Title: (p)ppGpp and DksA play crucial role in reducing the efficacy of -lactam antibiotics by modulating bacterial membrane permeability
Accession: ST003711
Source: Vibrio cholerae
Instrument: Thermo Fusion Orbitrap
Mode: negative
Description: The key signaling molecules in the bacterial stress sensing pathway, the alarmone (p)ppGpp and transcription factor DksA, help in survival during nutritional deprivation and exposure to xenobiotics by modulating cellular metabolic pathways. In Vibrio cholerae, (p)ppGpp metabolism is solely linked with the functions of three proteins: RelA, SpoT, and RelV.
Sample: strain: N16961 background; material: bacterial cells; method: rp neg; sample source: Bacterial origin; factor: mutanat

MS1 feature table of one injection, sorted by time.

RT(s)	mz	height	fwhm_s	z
28	292.9090	7.0e3	16	-
28	326.8467	7.0e3	12	-
28	289.8857	6.1e3	11	-
28	160.8926	5.7e3	16	-
28	302.8991	5.6e3	11	-
28	246.8644	5.3e3	12	-
28	366.8701	5.0e3	11	-
28	286.9083	4.9e3	12	-
28	197.8079	4.9e3	9	-
28	263.8663	4.6e3	11	-
28	259.8164	4.0e3	9	-
28	138.8903	3.3e3	11	-
30	257.9138	2.7e4	12	-
30	129.9362	2.6e4	9	-
30	197.9024	2.6e4	11	-
30	118.9267	1.9e4	14	-
30	227.8944	1.9e4	12	-
30	205.9359	1.7e4	12	-
30	135.9019	1.7e4	12	-
30	99.9256	1.6e4	12	-
30	261.8511	1.5e4	11	-
30	132.9233	1.4e4	9	-
30	208.9317	7.8e3	14	-
30	101.9408	7.7e3	12	-
30	156.8947	4.5e3	16	-
30	159.8937	4.5e3	16	-
30	329.8387	4.0e3	9	-
30	171.1026	3.5e3	23	-
31	144.9233	3.2e4	12	-
31	178.9489	2.1e4	7	-
31	291.8838	1.8e4	7	-
31	166.9243	1.7e4	5	-
31	114.9885	1.6e4	9	-
31	323.8996	1.2e4	14	-
31	277.9051	1.1e4	9	-
33	367.9067	2.3e4	5	-
33	398.8868	1.9e4	9	-
33	157.0117	1.6e4	7	-
33	330.8994	1.6e4	9	-
40	226.9495	3.2e4	5	-
42	223.8316	2.6e4	7	-
42	323.9636	2.2e4	7	-
42	289.0333	2.1e4	7	-
42	167.8367	1.6e4	21	-
42	98.9737	1.3e4	5	-
42	169.8336	1.0e4	23	-
44	358.0548	2.2e4	7	-
44	316.7074	2.1e4	7	-
44	196.8949	1.7e4	9	-
44	211.8742	1.3e4	11	-
44	166.8367	1.3e4	7	-
44	161.8423	1.2e4	12	-
44	222.8424	8.7e3	12	-
44	213.8726	5.8e3	30	-
46	257.0070	3.2e4	21	-
46	205.0831	3.2e4	7	-
46	385.0656	2.8e4	7	-
46	154.8985	1.8e4	9	-
46	168.9489	1.7e4	23	-
46	166.8349	1.6e4	9	-
46	156.8955	1.2e4	12	-
47	258.0566	2.5e4	7	-
47	161.0455	1.8e4	7	-
47	128.8813	1.1e4	9	-
47	207.0511	9.0e3	48	-
47	231.8634	8.9e3	12	-
47	174.8684	3.9e3	9	-
49	588.0756	3.0e4	9	-
49	380.9873	2.4e4	5	-
49	665.2152	2.3e4	7	-
49	334.1258	2.2e4	5	-
49	610.9762	2.2e4	19	-
49	165.8439	1.7e4	19	-
49	402.9951	1.7e4	19	-
49	386.0163	1.7e4	7	-
49	465.9734	1.6e4	7	-
49	827.2682	1.5e4	5	-
49	390.0323	1.5e4	7	-
49	211.8310	1.4e4	16	-
49	137.8989	1.3e4	28	-
49	142.0508	1.3e4	9	-
49	199.8995	1.3e4	83	-
49	658.9865	1.2e4	9	-
49	343.9950	1.1e4	9	-
49	220.0828	1.1e4	11	-
49	166.9751	1.0e4	12	-
49	576.0754	1.0e4	9	-
49	575.0634	9.3e3	7	-
49	279.7672	9.1e3	14	-
49	556.0490	8.1e3	9	-
49	277.7703	7.6e3	16	-
49	514.9107	7.4e3	7	-
49	241.7935	7.2e3	14	-
49	181.0718	6.9e3	7	-
49	448.0045	4.6e3	23	-
51	127.8701	3.1e4	18	-
51	114.9339	3.0e4	140	-
51	203.8444	2.7e4	16	-
51	524.9394	2.2e4	25	-
51	177.8447	1.9e4	18	-
51	187.8736	1.7e4	28	-
51	136.9097	1.6e4	23	-
51	136.8941	1.6e4	27	-
51	182.9000	1.3e4	16	-
51	226.8241	1.2e4	18	-
51	189.8707	1.2e4	14	-
51	130.9440	1.2e4	37	-
51	590.0796	1.1e4	9	-
51	208.8372	1.1e4	18	-
51	126.8809	1.1e4	14	-
51	174.8871	1.0e4	18	-
51	219.8627	1.0e4	19	-
51	345.0107	9.3e3	16	-
51	199.0013	8.7e3	9	-
51	159.8600	8.3e3	19	-
53	183.8483	3.2e4	7	-
53	104.9537	2.6e4	27	-
53	230.8432	2.6e4	7	-
53	164.9570	2.3e4	28	-
53	185.8454	2.0e4	7	-
53	170.8708	2.0e4	18	-
53	155.8740	1.8e4	16	-
53	119.0348	1.8e4	14	-
53	121.9439	1.4e4	41	-
53	172.8678	1.1e4	21	-
53	587.0303	1.0e4	16	-
53	283.9028	1.0e4	21	-
53	182.8967	8.7e3	25	-
53	208.9318	8.7e3	126	-
53	189.8614	8.4e3	14	-
53	148.9496	8.0e3	25	-
53	166.9243	8.0e3	16	-
53	172.8712	7.4e3	11	-
53	157.8723	7.2e3	9	-
53	166.8331	6.9e3	25	-
53	540.0543	5.9e3	25	-
53	138.9067	5.2e3	14	-
54	192.9700	2.5e4	9	-
54	164.9272	2.3e4	23	-
54	280.8256	2.2e4	11	-
54	295.8530	2.2e4	9	-
54	293.8559	2.1e4	9	-
54	253.8269	2.0e4	16	-
54	124.8944	1.5e4	27	-
54	177.9128	1.2e4	21	-
54	98.9557	9.8e3	165	-
54	213.8893	6.5e3	9	-
54	289.8903	6.2e3	14	-
54	181.9471	5.0e3	14	-
54	159.8938	4.5e3	150	-
54	176.8748	4.3e3	7	-
56	180.8996	2.6e4	21	-
56	256.8221	2.1e4	16	-
56	258.8192	2.1e4	16	-
56	122.8940	1.8e4	27	-
56	261.8134	1.4e4	12	-
56	199.0377	1.3e4	19	-
56	248.9219	1.1e4	41	-
56	234.8558	8.6e3	23	-
56	90.9951	8.2e3	25	-
56	260.8162	8.0e3	7	-
56	284.8384	7.7e3	21	-
56	239.9740	7.4e3	9	-
56	210.8673	6.4e3	16	-
56	173.0090	5.9e3	9	-
58	222.9837	2.9e4	12	-
58	299.9192	2.3e4	21	-
58	315.8336	2.1e4	18	-
58	71.0137	1.9e4	11	-
58	457.0506	1.9e4	11	-
58	319.9475	1.8e4	9	-
58	202.9778	1.7e4	9	-
58	234.9395	1.6e4	11	-
58	103.9200	1.4e4	76	-
58	216.9667	1.4e4	11	-
58	227.9368	1.2e4	9	-
58	281.9139	1.2e4	9	-
58	255.9290	9.7e3	9	-
58	368.9997	8.8e3	39	-
58	479.0325	6.4e3	9	-
58	118.9321	5.9e3	12	-
58	143.8650	5.0e3	14	-
58	163.0400	4.0e3	28	-
58	367.9065	3.9e3	14	-
60	282.8412	1.2e4	18	-
60	269.8793	1.0e4	12	-
60	271.8763	7.1e3	9	-
60	170.8331	5.7e3	18	-
60	232.9885	4.6e3	11	-
60	74.0245	4.6e3	7	-
62	391.0163	2.7e4	9	-
62	202.9729	1.3e4	12	-
62	421.9459	9.5e3	14	-
62	148.9389	7.4e3	76	-
62	239.9875	4.9e3	16	-
63	227.1038	2.5e4	9	-
63	289.9369	2.5e4	12	-
63	213.0017	2.5e4	12	-
63	241.8922	1.7e4	32	-
63	267.0964	1.5e4	9	-
